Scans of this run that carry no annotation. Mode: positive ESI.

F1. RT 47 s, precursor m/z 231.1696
mass/charge:
231.1657,184.1145,132.0938,97.9913,210.0379,213.1563
Intensity:
999,205,137,119,111,93

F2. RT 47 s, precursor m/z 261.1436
mass/charge:
261.1402,132.1042,130.0520,86.0994,198.1046,243.1453,177.0103,244.1162
Intensity:
999,262,183,147,134,132,98,70

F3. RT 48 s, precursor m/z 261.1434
mass/charge:
243.1413,132.1015,86.0940,244.1255,130.0449,246.1052,199.1099,203.1077,243.0267,225.0780,181.0706,221.1542
Intensity:
999,916,620,414,408,372,331,301,290,236,207,95

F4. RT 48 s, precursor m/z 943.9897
mass/charge:
943.9901,170.9675,736.1070,677.9643,774.1323,346.8139
Intensity:
999,39,33,25,21,15

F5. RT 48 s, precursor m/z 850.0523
mass/charge:
808.0036,809.0059,676.0048,675.9758,563.9741,320.9255,319.9365,810.0057,236.9642,359.9531,693.9974,431.9485,350.9613,308.9713,317.9385,226.9186,471.9605,523.9606,584.0068,248.9269,379.0279,234.9643,265.1569,183.9511,677.0144,432.9495,451.9455,635.9843,318.9155,422.9888,806.5824,267.9546,341.9081,358.9244,339.9390,256.9699
Intensity:
999,145,134,127,103,89,83,83,78,72,68,63,57,56,53,51,51,50,49,47,46,45,45,43,43,42,42,42,40,40,40,39,39,37,35,35

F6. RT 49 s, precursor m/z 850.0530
mass/charge:
807.9979,850.0440,808.9977,675.9784,359.9453,245.9382,676.9892,543.9711,809.0530,317.9313,411.9447,431.9319,563.9606,655.9922,431.9563,212.9246,342.9386,408.9888,810.0272,406.8253,583.9554,451.9637,319.9382,460.0231,523.9792,367.9459,175.9866,379.0329,288.0080,291.9232,471.9546,564.9372,638.1107,451.9386,241.9516,456.9304
Intensity:
999,301,236,155,87,60,54,52,51,51,45,45,43,43,41,36,34,34,34,34,34,33,31,31,31,30,29,29,28,28,28,27,27,27,26,26

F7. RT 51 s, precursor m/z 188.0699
mass/charge:
188.0730,146.0647,144.0883,164.0301,165.9404,181.9474,167.0362,118.0635,119.9764
Intensity:
999,143,77,73,67,59,52,48,40

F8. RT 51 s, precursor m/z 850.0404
mass/charge:
807.9966,850.0427,808.9956,247.9350,655.9708,675.9640,810.0151,543.9612,317.9350,695.9832,320.9195,339.9362,808.0757,185.9568,789.9825,299.9239,678.0232,319.9341,245.9308,379.0300,676.9827,431.9494,523.9503,583.9654,232.9185,694.0044,688.0634,483.0235,327.9777,227.9136,471.9531,298.9469,397.2163,472.9921,474.0161,807.9170
Intensity:
999,428,116,88,62,59,59,51,50,49,49,46,45,44,43,40,38,37,37,37,36,36,35,35,34,34,33,31,29,28,28,28,27,27,26,26

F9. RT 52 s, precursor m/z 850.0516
mass/charge:
807.9878,850.0404,808.9973,563.9721,319.9345,431.9478,388.9834,675.9785,210.9169,451.9633,359.9448,441.9810,655.9631,245.9276,320.9118,438.9010,247.0139,236.9586,811.0309,592.0111,233.9082,250.9498,399.8857,719.1210,321.9209,523.9400,809.8531,270.9173,787.9819,541.1257,420.9776,656.9716,277.9117,411.1747,809.9843,812.9655
Intensity:
999,366,162,116,83,61,59,55,45,45,43,40,39,33,32,32,31,30,30,30,28,25,25,24,24,23,23,23,23,23,22,22,21,21,21,21

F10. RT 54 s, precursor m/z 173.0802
mass/charge:
173.0779,167.9529,155.1115,148.9805,132.0019
Intensity:
999,265,221,193,169

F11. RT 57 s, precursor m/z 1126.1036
mass/charge:
205.0980,188.0713,922.0093,206.1039,923.0150,677.9896,924.0267,200.0496,189.0703,159.0883,806.2964,674.7299,207.0973,210.0277,607.1664,144.0807,543.9637,565.9853,925.0327,860.8959,944.0378,869.9991
Intensity:
999,456,271,170,117,76,49,44,39,36,35,34,31,31,29,29,28,26,25,23,23,21

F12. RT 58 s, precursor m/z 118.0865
mass/charge:
118.0877,118.0679,118.1188,118.1941
Intensity:
999,221,152,40

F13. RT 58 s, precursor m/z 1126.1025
mass/charge:
205.0970,188.0707,922.0175,206.0991,923.0134,944.0068,190.0786,615.1046,553.2759,881.9764,206.0746,789.9815,943.9647,497.9085,714.7658
Intensity:
999,455,301,129,95,66,40,35,34,29,28,28,25,24,20

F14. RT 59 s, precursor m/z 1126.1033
mass/charge:
205.0970,188.0708,922.0091,206.1034,923.0596,923.0167,146.0668,189.0723,921.9349,205.0209,610.9410,203.1401,677.9600,205.2579
Intensity:
999,646,354,50,42,40,30,30,28,28,26,25,24,20

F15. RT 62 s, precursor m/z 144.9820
mass/charge:
121.9644,144.9853,118.0674,84.9491,121.9977
Intensity:
999,680,632,250,98

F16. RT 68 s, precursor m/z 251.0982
mass/charge:
251.0978,233.1513,89.0660,86.0970,148.0223,107.0864,165.0071,174.9812,213.1134
Intensity:
999,249,221,213,201,194,194,162,67

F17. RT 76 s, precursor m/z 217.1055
mass/charge:
183.1013,181.0846,199.0996,201.1837,203.1269
Intensity:
999,504,504,411,394

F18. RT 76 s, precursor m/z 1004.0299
mass/charge:
943.9865,945.0051,946.0046,921.9954,284.1500,86.0611,442.2083,84.0782,523.3799,233.0452,751.9462,303.0720,365.1900,532.7244,789.9977,605.2120,439.9657,565.9498,866.2125,857.4765,383.0786,945.5668,958.4978
Intensity:
999,544,180,155,149,129,118,115,115,113,113,109,109,98,98,87,80,75,67,62,36,29,29

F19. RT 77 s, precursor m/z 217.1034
mass/charge:
217.1064,111.0445,199.1753,199.1315
Intensity:
999,261,236,154

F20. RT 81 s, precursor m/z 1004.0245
mass/charge:
944.0016,944.9850,84.0745,467.2774,665.9983,296.0416,946.0206,922.0019,457.7857,720.7218,716.4136,610.0154,300.1483,414.8539,521.3753,750.2491,539.1031,469.3280,818.6687,370.0986,517.4487
Intensity:
999,327,101,99,94,81,70,63,62,62,60,57,55,55,55,55,42,41,41,34,31

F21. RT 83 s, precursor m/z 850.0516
mass/charge:
808.0032,850.0438,675.9850,809.0093,411.9399,320.9196,563.9873,359.9391,543.9665,412.9251,432.9392,557.0068,807.9258,564.9661,299.9377,247.9285,337.9363,695.9941,433.9634,633.4397,655.9800,694.0008,221.9588,411.0034,482.9747,391.9366,175.9880,748.7729,339.9340,396.2079,424.9956,483.9835,768.8053,267.9157,676.9864,236.9564
Intensity:
999,376,223,208,62,48,46,43,40,40,38,38,38,37,36,36,33,31,30,29,28,27,27,26,26,25,24,24,23,23,23,23,23,22,22,22

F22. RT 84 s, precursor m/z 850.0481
mass/charge:
807.9979,850.0441,809.0092,655.9741,675.9868,319.9344,563.9518,442.8334,327.0221,245.0047,344.9493,296.2004,416.7810,623.4059,185.9514,228.9065,288.0051,429.9659,238.9558,469.9645,254.9736,328.9755,503.9557,381.9462,245.9327,451.9771,543.9559,810.0150,337.1016,340.9177,695.9895,235.9708,177.9853,766.9893,656.2952,621.7056
Intensity:
999,451,150,130,97,65,53,48,47,47,46,43,43,43,42,41,39,37,35,35,33,32,31,31,30,30,30,30,30,30,29,28,28,27,27,25

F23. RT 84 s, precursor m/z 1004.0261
mass/charge:
943.9866,944.9996,883.4277,269.0896,945.0610,945.9808,369.1758,634.3350,711.3207,531.1992
Intensity:
999,297,126,111,97,84,79,70,65,51

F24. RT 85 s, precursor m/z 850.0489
mass/charge:
808.0043,809.0079,850.0610,675.9853,299.9308,432.9391,655.9761,348.9714,563.9838,696.0006,583.9835,238.9824,543.9525,339.9401,676.9806,113.0581,350.9648,297.9472,225.9250,565.9900,319.9313,342.9356,317.9327,226.9114,344.9401,333.0057,810.0245,341.9096,359.2506,411.9343,471.9539,524.0825,358.9594,245.9332,523.9498,677.9837
Intensity:
999,270,210,182,98,60,60,51,51,51,47,45,39,35,35,33,33,32,32,32,31,30,29,29,29,27,27,27,26,26,26,26,25,24,23,23

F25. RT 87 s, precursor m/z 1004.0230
mass/charge:
943.9916,945.0282,944.9710,766.0841,945.9973,343.1239,921.9142,945.3419,902.0432,698.9381,323.2229
Intensity:
999,190,166,87,85,75,71,69,66,41,29

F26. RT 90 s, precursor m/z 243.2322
mass/charge:
169.0835,183.0758,111.1097,173.1499,154.1359,189.1607,201.1761
Intensity:
999,666,516,451,398,398,398

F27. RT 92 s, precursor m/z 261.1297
mass/charge:
261.1335,243.1346,171.1391,133.0980,172.0976,245.1066
Intensity:
999,146,135,96,70,53

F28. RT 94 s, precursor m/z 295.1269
mass/charge:
295.1251,166.0898,182.0855,237.2217,120.0780,235.0929,293.1666,136.0768,290.9670,183.0713,214.9585,266.0938,145.0968,167.0998,252.9895,188.0694,219.2025,102.0606
Intensity:
999,554,327,218,212,195,171,165,162,156,150,147,130,130,109,97,94,47

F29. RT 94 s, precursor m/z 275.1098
mass/charge:
275.1100,202.0871,93.0306,144.9843,257.2412,118.0860,188.0719,255.0678,258.2440,222.2841
Intensity:
999,162,112,105,94,76,76,67,45,30

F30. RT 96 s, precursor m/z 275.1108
mass/charge:
275.1092,247.0794,162.0341,179.1110
Intensity:
999,120,62,55

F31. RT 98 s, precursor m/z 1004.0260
mass/charge:
943.9865,944.9993,578.7232,183.0942,696.0049,301.1014,430.6552,623.0953,867.0471,534.9482,676.7874,584.0376,483.8299,697.8088,502.7535,944.3797,364.1782,700.8346,943.3308,946.8666,944.5750,945.3626,945.9551
Intensity:
999,209,126,116,114,107,100,85,81,78,76,69,62,62,55,50,47,43,33,33,31,31,26

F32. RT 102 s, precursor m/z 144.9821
mass/charge:
121.9669,144.9811,125.9924,119.9731,131.9556,102.9721,103.9584,122.0203
Intensity:
999,624,171,164,162,160,148,148

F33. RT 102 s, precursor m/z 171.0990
mass/charge:
171.0952,93.0700,155.0321,116.0002,140.9385
Intensity:
999,230,230,219,70

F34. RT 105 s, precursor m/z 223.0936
mass/charge:
223.0909,159.9779,177.0512,207.1013,221.0797,201.9341,206.0922,183.9541,139.0348,124.0373,180.9196,177.1630
Intensity:
999,179,167,145,125,122,120,112,107,95,57,55

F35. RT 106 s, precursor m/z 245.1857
mass/charge:
245.1891,86.0944,167.0748,211.1329,229.1754,227.0888,191.1429,189.1187,199.1723,188.0706,132.0330
Intensity:
999,192,159,156,147,125,122,91,74,68,45

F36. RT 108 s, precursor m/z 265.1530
mass/charge:
265.1490,120.0801,231.2152,159.1138,260.1230,190.0946,219.1434,244.2848,242.0619
Intensity:
999,787,353,344,302,236,221,108,52

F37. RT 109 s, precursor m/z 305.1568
mass/charge:
305.1595,137.0560,152.0745,263.1990,261.2166,243.1199,270.1727,265.1415,276.1841
Intensity:
999,145,92,87,70,67,51,47,24

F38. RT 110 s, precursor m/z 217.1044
mass/charge:
217.1074,183.1005,156.1083,105.0293,144.0784,170.0774,174.9652,201.1050
Intensity:
999,759,264,260,224,96,80,44

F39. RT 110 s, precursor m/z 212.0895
mass/charge:
212.0859,193.1484,195.1172,207.0460,199.0905,153.0908,137.0556,137.8491,152.8030
Intensity:
999,166,115,115,110,83,81,62,41

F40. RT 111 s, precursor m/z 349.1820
mass/charge:
349.1790,185.0915,327.1583,154.0691,275.1374,289.0974,326.1796,238.1046,186.0790,305.0896,205.0987,267.0725,244.1004,309.1524,347.1340,135.0444
Intensity:
999,275,246,203,167,167,154,151,140,124,122,116,108,105,89,59

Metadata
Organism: Homo sapiens
Instrument: maXis
Preparation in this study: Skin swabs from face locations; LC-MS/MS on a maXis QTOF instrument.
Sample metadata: time: day 14, 84 hours after use; treatment: Colgate facial cleanser; material: facial skin swab
Title: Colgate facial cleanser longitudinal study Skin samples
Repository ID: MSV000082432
